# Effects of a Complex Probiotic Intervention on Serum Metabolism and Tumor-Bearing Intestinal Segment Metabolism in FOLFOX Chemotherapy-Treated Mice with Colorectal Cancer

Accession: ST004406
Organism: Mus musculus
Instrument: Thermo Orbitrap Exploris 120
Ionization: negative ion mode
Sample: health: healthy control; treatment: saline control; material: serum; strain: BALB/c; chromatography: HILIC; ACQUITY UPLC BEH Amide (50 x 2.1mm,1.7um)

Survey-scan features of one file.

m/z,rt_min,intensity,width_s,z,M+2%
1077.264,1.33,1.0e5,5,2,-
1131.019,1.33,1.0e5,5,-,-
1010.012,1.33,1.0e5,8,-,-
552.658,1.34,2.0e5,30,-,-
550.660,1.34,1.1e5,14,-,-
624.660,1.34,1.0e5,11,-,-
1079.759,1.34,1.0e5,5,-,-
1036.009,1.34,9.1e4,6,-,-
728.501,1.34,8.7e4,8,-,-
1011.510,1.34,8.5e4,10,-,-
981.341,1.35,4.9e5,30,-,-
1064.763,1.35,1.9e5,27,-,-
213.003,1.35,1.3e5,8,-,-
839.255,1.35,1.2e5,7,-,-
918.256,1.35,9.0e4,7,-,-
1066.011,1.35,8.7e4,3,-,-
214.020,1.36,1.4e6,11,-,-
1032.347,1.36,2.8e5,30,-,-
1049.017,1.36,2.0e5,29,-,-
213.030,1.36,1.4e5,12,-,-
213.027,1.36,1.3e5,11,-,-
770.251,1.36,1.0e5,7,-,-
694.998,1.36,9.7e4,5,-,-
427.652,1.36,9.4e4,5,-,-
213.006,1.36,7.8e4,4,-,-
1157.020,1.37,1.6e5,29,2,-
658.664,1.37,1.5e5,30,-,-
782.005,1.37,1.2e5,21,-,-
764.669,1.37,1.2e5,3,-,-
1011.011,1.37,1.0e5,10,-,-
978.013,1.38,3.1e5,31,-,-
892.003,1.38,1.6e5,19,-,-
1090.765,1.38,1.3e5,12,-,-
1133.015,1.38,9.1e4,8,-,-
942.760,1.39,1.9e5,27,-,-
905.755,1.39,1.4e5,19,-,-
1075.517,1.39,1.1e5,7,-,-
984.669,1.39,9.7e4,7,-,-
229.047,1.40,7.6e5,9,-,-
919.006,1.40,2.4e5,28,-,-
1051.512,1.40,1.8e5,30,-,-
1169.771,1.40,1.4e5,13,-,-
1143.768,1.40,1.3e5,21,-,-
949.000,1.40,1.1e5,9,-,-
1010.263,1.41,1.9e5,28,-,-
1031.016,1.41,1.9e5,27,-,-
782.504,1.41,1.6e5,24,-,-
1020.006,1.41,1.6e5,30,-,-
837.751,1.41,1.5e5,20,-,-
924.345,1.41,1.4e5,20,-,-
1186.516,1.41,1.4e5,13,-,-
1183.522,1.41,1.2e5,21,1,-
918.753,1.41,1.1e5,5,-,-
1016.677,1.43,4.8e5,30,-,-
783.503,1.43,2.1e5,29,-,-
1064.265,1.43,1.9e5,29,-,-
1050.347,1.43,1.6e5,29,-,-
877.255,1.43,1.3e5,11,-,-
1019.007,1.43,1.2e5,22,-,-
942.260,1.43,1.2e5,24,-,-
944.508,1.44,8.8e5,29,1,-
904.257,1.44,2.3e5,29,-,-
916.010,1.44,1.6e5,30,-,-
1160.015,1.44,1.5e5,29,-,-
1049.514,1.44,1.4e5,7,-,-
1091.765,1.44,1.4e5,14,2,-
1078.763,1.44,1.3e5,19,2,-
1013.010,1.44,1.3e5,17,-,-
1131.517,1.44,1.3e5,10,2,-
182.949,1.44,8.4e4,8,-,-
836.505,1.45,3.7e5,29,-,-
231.045,1.45,2.7e5,9,-,-
163.039,1.45,2.1e5,15,-,-
729.501,1.45,1.8e5,29,-,-
313.237,1.45,1.2e5,7,-,-
1014.013,1.46,3.9e5,30,-,-
837.565,1.46,3.8e5,12,1,-
1012.260,1.46,2.6e5,27,-,-
123.949,1.46,2.3e5,31,-,-
496.295,1.46,1.7e5,8,-,-
657.998,1.46,1.4e5,27,-,-
500.986,1.46,1.2e5,4,-,-
498.292,1.46,1.0e5,7,-,-
1015.345,1.47,5.3e5,30,-,-
931.258,1.47,2.8e5,29,2,-
919.505,1.47,1.9e5,15,-,-
1144.767,1.47,1.7e5,27,-,-
1103.517,1.47,1.5e5,18,-,-
1186.018,1.47,1.5e5,25,-,-
1091.268,1.47,1.5e5,28,-,-
839.581,1.48,1.2e6,15,1,-
945.007,1.48,9.2e5,31,-,-
1014.680,1.48,4.6e5,30,-,-
947.004,1.48,4.5e5,29,-,-
1053.343,1.48,4.4e5,31,-,-
730.000,1.48,3.4e5,30,-,-
945.256,1.48,3.2e5,29,-,-
1106.014,1.48,2.4e5,29,-,-
1170.270,1.48,2.2e5,20,-,-
1076.517,1.48,2.1e5,29,2,-
1169.272,1.48,1.4e5,5,-,-
1117.765,1.48,1.2e5,11,2,-
1107.512,1.48,1.1e5,13,-,-
933.005,1.48,1.1e5,6,-,-
108.919,1.48,1.1e5,29,-,-
943.510,1.49,7.5e5,29,-,-
942.012,1.49,4.2e5,29,2,-
1078.014,1.49,3.7e5,17,-,-
1049.349,1.49,3.5e5,30,-,-
1033.013,1.49,3.2e5,31,1,-
903.258,1.49,2.4e5,27,-,-
889.508,1.49,1.5e5,18,-,-
809.535,1.49,1.5e5,12,-,-
1092.758,1.49,1.4e5,9,-,-
1014.258,1.49,1.3e5,19,-,-
878.254,1.49,1.2e5,9,-,-
1077.267,1.49,1.2e5,10,-,-
1032.015,1.49,1.2e5,13,-,-
1067.259,1.49,1.1e5,9,-,-
1063.266,1.49,1.1e5,15,2,-
1094.013,1.49,9.9e4,5,-,-
267.123,1.49,9.2e4,4,-,-
1050.015,1.50,5.9e5,31,-,-
1034.344,1.50,3.7e5,30,1,47
917.009,1.50,2.2e5,30,-,-
1050.516,1.50,2.0e5,29,-,-
931.508,1.50,1.5e5,21,2,-
867.610,1.50,1.4e5,11,-,-
1146.765,1.50,1.3e5,20,-,-
869.622,1.50,1.2e5,8,-,-
947.337,1.50,1.1e5,17,-,-
131.071,1.50,1.1e5,8,-,-
818.338,1.50,1.0e5,12,-,-
158.033,1.51,1.1e6,5,-,-
140.010,1.51,7.1e5,5,-,-
946.254,1.51,2.7e5,22,-,-
1105.513,1.51,2.6e5,12,-,-
929.759,1.51,2.2e5,29,-,-
1172.766,1.51,2.1e5,26,2,-
943.343,1.51,2.1e5,31,-,-
1171.268,1.51,1.8e5,28,2,-
1145.268,1.51,1.7e5,29,-,-
1053.509,1.51,1.7e5,30,-,-
984.004,1.51,1.6e5,29,-,-
928.762,1.51,1.5e5,19,-,-
1161.013,1.51,1.4e5,8,-,-
639.665,1.51,1.2e5,6,-,-
767.998,1.51,1.1e5,7,-,-
1034.676,1.51,1.1e5,13,-,-
587.327,1.51,1.1e5,28,-,-
906.753,1.51,9.3e4,13,-,-
946.505,1.53,6.0e5,29,-,-
944.258,1.53,3.1e5,29,-,-
1078.514,1.53,2.7e5,29,2,-
1080.510,1.53,1.9e5,29,-,-
868.613,1.53,1.2e5,8,-,-
899.553,1.53,1.0e5,7,-,-
1036.009,1.53,9.6e4,7,-,-
93.511,1.53,9.0e4,6,-,-
300.038,1.54,4.3e5,17,-,-
1077.515,1.54,2.5e5,29,-,-
1005.686,1.54,1.9e5,5,-,-
981.007,1.54,1.8e5,29,-,-
1159.017,1.54,1.7e5,28,-,-
220.031,1.54,1.6e5,5,-,-
890.007,1.54,1.5e5,27,2,-
931.007,1.54,1.5e5,29,-,-
1130.519,1.54,1.4e5,7,-,-
804.665,1.54,1.3e5,16,-,-
799.340,1.54,1.1e5,5,-,-
834.510,1.54,1.0e5,5,-,-
836.749,1.54,1.0e5,15,-,-
918.506,1.55,2.4e5,27,-,-
1106.513,1.55,2.2e5,27,-,-
903.758,1.55,2.1e5,25,-,-
946.673,1.55,2.1e5,29,-,-
785.998,1.55,1.9e5,30,-,-
729.001,1.55,1.9e5,27,-,-
1015.677,1.55,1.7e5,29,-,-
1103.018,1.55,1.6e5,29,-,-
659.054,1.55,1.5e5,34,-,-
933.753,1.55,1.5e5,27,-,-
1091.764,1.55,1.4e5,9,-,-
820.336,1.55,1.4e5,24,-,-
902.259,1.55,1.3e5,9,-,-
1147.263,1.55,1.3e5,19,-,-
1033.679,1.56,3.4e5,30,-,-
945.755,1.56,2.9e5,29,-,-
1080.010,1.56,2.9e5,22,1,-
731.997,1.56,2.5e5,29,-,-
1172.268,1.56,2.3e5,25,1,64
929.261,1.56,1.9e5,28,-,-
1009.762,1.56,1.8e5,29,-,-
1145.766,1.56,1.7e5,29,2,-
676.330,1.56,1.4e5,9,-,-
764.669,1.56,1.3e5,11,-,-
861.658,1.56,1.3e5,9,-,-
643.658,1.56,1.1e5,4,-,-
904.008,1.56,9.7e4,7,-,-
470.279,1.56,9.5e4,4,-,-
